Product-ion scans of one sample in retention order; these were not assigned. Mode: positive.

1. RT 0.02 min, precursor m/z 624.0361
dominant, > 33 %: m/z 622.028
intermediate, 8–33 %: m/z 540.006
minor, ≤ 8 %: m/z 624.030 / 558.018 / 477.988 / 475.991 / 455.986 / 415.970 / 413.978 / 393.969 / 331.956

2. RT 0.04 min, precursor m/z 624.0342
dominant, > 33 %: m/z 622.029
intermediate, 8–33 %: m/z 540.005
minor, ≤ 8 %: m/z 624.033 / 558.016 / 477.990 / 475.994 / 455.987 / 393.974

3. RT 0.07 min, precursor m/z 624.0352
dominant, > 33 %: m/z 622.029
intermediate, 8–33 %: m/z 540.006
minor, ≤ 8 %: m/z 624.031 / 558.018 / 541.010 / 477.988 / 475.995 / 455.986 / 415.973 / 413.976 / 393.972

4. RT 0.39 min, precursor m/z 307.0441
dominant, > 33 %: m/z 235.022 / 231.042 / 185.036 / 179.048 / 177.032 / 162.022 / 142.032 / 131.046 / 130.051 / 116.016
intermediate, 8–33 %: m/z 291.060 / 257.077 / 245.058 / 243.042 / 233.059 / 232.050 / 215.048 / 199.070 / 189.013 / 187.051 / 181.041 / 175.000 / 174.038 / 170.028 / 158.025 / 157.009 / 153.067 / 152.053 / 144.014 / 141.024 / 140.019 / 139.027 / 137.045 / 131.990 / 123.043 / 113.032

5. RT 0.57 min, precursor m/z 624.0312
dominant, > 33 %: m/z 622.029
intermediate, 8–33 %: m/z 540.005
minor, ≤ 8 %: m/z 624.037 / 558.020 / 477.989 / 475.991 / 455.988 / 415.966 / 393.967 / 331.952

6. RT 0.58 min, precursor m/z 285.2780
dominant, > 33 %: m/z 152.057
intermediate, 8–33 %: m/z 283.040 / 272.176 / 260.148 / 254.129 / 246.875 / 240.130 / 238.898 / 237.031 / 230.066 / 204.058 / 204.009 / 197.127 / 195.117 / 193.987 / 188.926 / 185.107 / 180.902 / 180.060 / 179.020 / 172.916 / 164.983 / 163.973 / 155.909 / 154.976 / 153.043 / 144.974 / 139.003 / 138.069 / 129.989 / 127.126 / 125.001 / 123.121 / 112.988 / 112.046 / 59.892

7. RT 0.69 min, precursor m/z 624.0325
dominant, > 33 %: m/z 622.028
intermediate, 8–33 %: m/z 540.004
minor, ≤ 8 %: m/z 624.026 / 558.018 / 477.990 / 475.994 / 455.988 / 415.974 / 393.972 / 351.960

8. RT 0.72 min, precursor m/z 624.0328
dominant, > 33 %: m/z 622.029
intermediate, 8–33 %: m/z 540.005
minor, ≤ 8 %: m/z 624.032 / 558.014 / 541.014 / 477.989 / 475.998 / 455.984 / 415.973 / 393.971 / 331.954

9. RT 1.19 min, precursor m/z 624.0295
dominant, > 33 %: m/z 622.029
intermediate, 8–33 %: m/z 540.006
minor, ≤ 8 %: m/z 624.035 / 558.015 / 477.988 / 475.992 / 455.984 / 415.971 / 413.975 / 393.968

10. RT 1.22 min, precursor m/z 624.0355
dominant, > 33 %: m/z 622.029
intermediate, 8–33 %: m/z 540.005
minor, ≤ 8 %: m/z 624.034 / 558.018 / 541.005 / 477.987 / 475.991 / 455.988 / 415.977 / 413.974 / 393.971

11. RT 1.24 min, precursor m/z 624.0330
dominant, > 33 %: m/z 622.028
intermediate, 8–33 %: m/z 540.003
minor, ≤ 8 %: m/z 624.032 / 558.016 / 541.006 / 477.990 / 475.994 / 455.986 / 415.970 / 413.974 / 393.965

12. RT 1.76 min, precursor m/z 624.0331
dominant, > 33 %: m/z 622.030
intermediate, 8–33 %: m/z 540.005
minor, ≤ 8 %: m/z 624.036 / 558.017 / 477.988 / 475.994 / 455.983 / 415.973 / 393.970

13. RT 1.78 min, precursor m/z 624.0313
dominant, > 33 %: m/z 622.029
intermediate, 8–33 %: m/z 540.004
minor, ≤ 8 %: m/z 624.029 / 558.016 / 477.990 / 475.997 / 455.985 / 415.973 / 413.977 / 393.969 / 351.959 / 331.952

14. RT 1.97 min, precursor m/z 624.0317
dominant, > 33 %: m/z 622.028
intermediate, 8–33 %: m/z 540.005
minor, ≤ 8 %: m/z 624.037 / 558.017 / 477.989 / 475.996 / 455.989 / 415.972 / 393.970

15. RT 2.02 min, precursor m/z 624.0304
dominant, > 33 %: m/z 622.030
intermediate, 8–33 %: m/z 540.005
minor, ≤ 8 %: m/z 624.032 / 558.015 / 541.007 / 477.992 / 475.994 / 455.986 / 415.972 / 413.978 / 393.970 / 331.954

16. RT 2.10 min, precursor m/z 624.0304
dominant, > 33 %: m/z 622.029
intermediate, 8–33 %: m/z 540.004
minor, ≤ 8 %: m/z 624.036 / 558.015 / 541.007 / 477.987 / 475.990 / 455.984 / 415.972 / 413.975 / 393.970 / 331.949 / 289.943

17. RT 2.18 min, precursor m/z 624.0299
dominant, > 33 %: m/z 622.029
intermediate, 8–33 %: m/z 540.002
minor, ≤ 8 %: m/z 624.031 / 558.015 / 541.009 / 477.988 / 475.995 / 455.987 / 413.975 / 393.970 / 331.953

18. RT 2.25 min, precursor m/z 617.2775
dominant, > 33 %: m/z 604.091 / 602.041 / 558.012 / 540.002 / 525.105 / 505.789 / 501.542 / 478.563 / 477.990 / 475.839 / 470.214 / 445.219 / 431.679 / 429.004 / 424.412 / 415.006 / 408.798 / 404.151 / 403.100 / 393.972 / 373.981 / 365.151 / 362.447 / 358.665 / 351.956 / 350.959 / 334.966 / 327.926 / 309.946 / 306.973 / 280.180 / 257.912 / 243.040 / 232.138 / 168.062 / 125.995

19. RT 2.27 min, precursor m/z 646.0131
dominant, > 33 %: m/z 644.012
intermediate, 8–33 %: m/z 575.452 / 532.473 / 520.300 / 508.851 / 498.769 / 496.988 / 494.870 / 481.908 / 470.905 / 458.098 / 455.970 / 454.246 / 451.193 / 448.871 / 438.867 / 430.040 / 429.854 / 428.390 / 421.028 / 419.943 / 415.424 / 411.179 / 382.998 / 371.173 / 369.916 / 306.969 / 300.183 / 298.985 / 259.121 / 258.104 / 225.127 / 194.084 / 155.084 / 152.058 / 102.058

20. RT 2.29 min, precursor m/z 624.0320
dominant, > 33 %: m/z 622.029
intermediate, 8–33 %: m/z 540.006
minor, ≤ 8 %: m/z 624.033 / 558.018 / 477.989 / 475.995 / 455.986 / 415.972 / 413.973 / 393.970

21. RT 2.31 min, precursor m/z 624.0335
dominant, > 33 %: m/z 622.029
intermediate, 8–33 %: m/z 540.005
minor, ≤ 8 %: m/z 624.032 / 558.015 / 477.990 / 475.994 / 455.983 / 415.972 / 413.975 / 393.967

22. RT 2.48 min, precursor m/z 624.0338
dominant, > 33 %: m/z 622.029
intermediate, 8–33 %: m/z 540.005
minor, ≤ 8 %: m/z 624.030 / 558.014 / 477.988 / 475.992 / 415.974 / 413.975 / 393.972 / 331.951

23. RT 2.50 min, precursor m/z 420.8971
dominant, > 33 %: m/z 129.103
intermediate, 8–33 %: m/z 415.262 / 391.698 / 331.206 / 330.179 / 323.148 / 313.199 / 298.159 / 288.131 / 279.122 / 266.078 / 258.146 / 256.090 / 253.132 / 246.111 / 242.181 / 228.128 / 226.119 / 218.150 / 209.092 / 202.080 / 201.122 / 200.138 / 187.071 / 186.165 / 185.163 / 180.111 / 177.031 / 177.012 / 173.125 / 159.078 / 157.060 / 145.063 / 141.062 / 130.105 / 102.056

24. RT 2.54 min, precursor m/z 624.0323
dominant, > 33 %: m/z 622.029
intermediate, 8–33 %: m/z 540.005
minor, ≤ 8 %: m/z 624.035 / 558.015 / 477.988 / 475.992 / 455.986 / 415.970 / 413.977 / 393.972 / 269.938

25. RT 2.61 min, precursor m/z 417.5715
dominant, > 33 %: m/z 136.075 / 129.100
intermediate, 8–33 %: m/z 332.113 / 326.163 / 323.212 / 323.115 / 309.226 / 298.101 / 295.152 / 284.192 / 247.109 / 245.080 / 235.022 / 226.116 / 223.979 / 214.097 / 209.097 / 201.117 / 198.123 / 185.161 / 184.983 / 184.111 / 180.953 / 175.077 / 169.061 / 166.980 / 155.084 / 153.147 / 152.115 / 151.990 / 147.040 / 123.052 / 119.050 / 116.073 / 112.034 / 102.052

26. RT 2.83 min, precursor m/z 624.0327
dominant, > 33 %: m/z 622.030
intermediate, 8–33 %: m/z 540.004
minor, ≤ 8 %: m/z 624.035 / 558.012 / 541.010 / 477.990 / 475.992 / 455.987 / 413.977 / 393.970

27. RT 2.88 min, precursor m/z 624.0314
dominant, > 33 %: m/z 622.028
intermediate, 8–33 %: m/z 540.005
minor, ≤ 8 %: m/z 624.033 / 558.016 / 541.005 / 477.988 / 475.992 / 455.990 / 415.974 / 413.975 / 393.971

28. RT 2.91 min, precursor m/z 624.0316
dominant, > 33 %: m/z 622.029
intermediate, 8–33 %: m/z 540.005
minor, ≤ 8 %: m/z 624.034 / 558.018 / 541.007 / 477.988 / 475.992 / 455.989 / 393.969

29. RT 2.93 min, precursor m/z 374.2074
dominant, > 33 %: m/z 275.207 / 146.064 / 129.102 / 104.053
intermediate, 8–33 %: m/z 276.211 / 258.180 / 257.200 / 242.187 / 187.072 / 174.057 / 159.076 / 157.133 / 147.113 / 130.086
minor, ≤ 8 %: m/z 360.123 / 312.115 / 300.153 / 289.081 / 284.123 / 271.071 / 252.169 / 247.071 / 241.082 / 240.173 / 225.159 / 213.085 / 205.134 / 195.077 / 169.099 / 147.066 / 143.082 / 141.065 / 130.102 / 106.050 / 105.056 / 98.061

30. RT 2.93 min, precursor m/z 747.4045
dominant, > 33 %: m/z 747.404 / 360.122 / 289.085 / 275.205
intermediate, 8–33 %: m/z 705.975 / 684.792 / 677.660 / 660.185 / 621.348 / 603.138 / 587.777 / 549.316 / 541.336 / 520.000 / 501.898 / 492.552 / 487.455 / 474.414 / 473.207 / 459.722 / 458.200 / 446.673 / 424.999 / 408.194 / 395.057 / 362.117 / 332.122 / 294.921 / 290.089 / 257.139 / 242.184 / 174.070 / 136.055 / 129.937 / 129.101 / 110.071

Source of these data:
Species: Mus musculus
Acquired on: maXis
Preparation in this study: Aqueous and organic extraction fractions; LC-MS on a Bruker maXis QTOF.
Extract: aqueous
Project: Mouse dataset
MassIVE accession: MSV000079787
